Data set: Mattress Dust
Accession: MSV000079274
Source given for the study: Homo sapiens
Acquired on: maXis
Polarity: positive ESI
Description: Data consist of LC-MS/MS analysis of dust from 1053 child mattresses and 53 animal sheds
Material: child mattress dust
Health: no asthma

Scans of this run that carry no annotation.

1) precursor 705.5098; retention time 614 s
ms2 = {177.115: 22, 184.073: 73, 705.511: 1000}

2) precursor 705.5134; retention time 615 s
ms2 = {184.073: 13, 705.512: 1000}

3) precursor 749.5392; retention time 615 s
ms2 = {749.410: 107, 749.539: 1000}

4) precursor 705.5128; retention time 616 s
ms2 = {133.089: 8, 184.075: 15, 705.512: 1000}

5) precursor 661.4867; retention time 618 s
ms2 = {661.355: 7, 661.486: 1000}

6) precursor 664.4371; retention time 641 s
ms2 = {144.077: 62, 664.437: 1000}

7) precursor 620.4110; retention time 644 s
ms2 = {133.087: 53, 144.083: 54, 166.088: 57, 177.113: 49, 188.103: 49, 620.409: 1000}

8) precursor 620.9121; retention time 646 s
ms2 = {441.357: 104, 620.913: 1000}

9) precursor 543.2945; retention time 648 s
ms2 = {142.939: 86, 423.343: 52, 543.296: 1000}

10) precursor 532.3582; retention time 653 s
ms2 = {133.084: 71, 144.079: 60, 177.112: 101, 333.190: 54, 532.357: 1000}

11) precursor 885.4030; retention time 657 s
ms2 = {513.135: 25, 607.258: 32, 625.265: 98, 661.147: 43, 773.279: 73, 774.288: 74, 885.403: 1000}

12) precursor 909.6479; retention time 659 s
ms2 = {909.649: 1000}

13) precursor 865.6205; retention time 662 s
ms2 = {865.620: 1000}

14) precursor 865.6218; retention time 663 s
ms2 = {133.086: 20, 865.623: 1000}

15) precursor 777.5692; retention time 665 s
ms2 = {184.075: 16, 777.570: 1000}

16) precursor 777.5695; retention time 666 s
ms2 = {184.073: 10, 774.623: 8, 777.569: 1000}

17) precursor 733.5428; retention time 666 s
ms2 = {184.075: 19, 731.521: 18, 733.543: 1000}

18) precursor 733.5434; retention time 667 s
ms2 = {133.088: 8, 184.075: 10, 733.542: 1000}

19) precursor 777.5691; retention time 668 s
ms2 = {184.074: 23, 777.569: 1000}

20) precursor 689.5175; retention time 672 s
ms2 = {687.503: 14, 689.517: 1000}

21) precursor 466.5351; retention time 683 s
ms2 = {270.322: 53, 466.536: 1000}

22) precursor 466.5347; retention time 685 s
ms2 = {270.315: 44, 466.535: 1000}

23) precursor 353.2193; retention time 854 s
ms2 = {124.087: 205, 148.087: 603, 149.089: 77, 189.113: 51, 230.139: 1000, 231.141: 116, 254.141: 59, 271.162: 74}
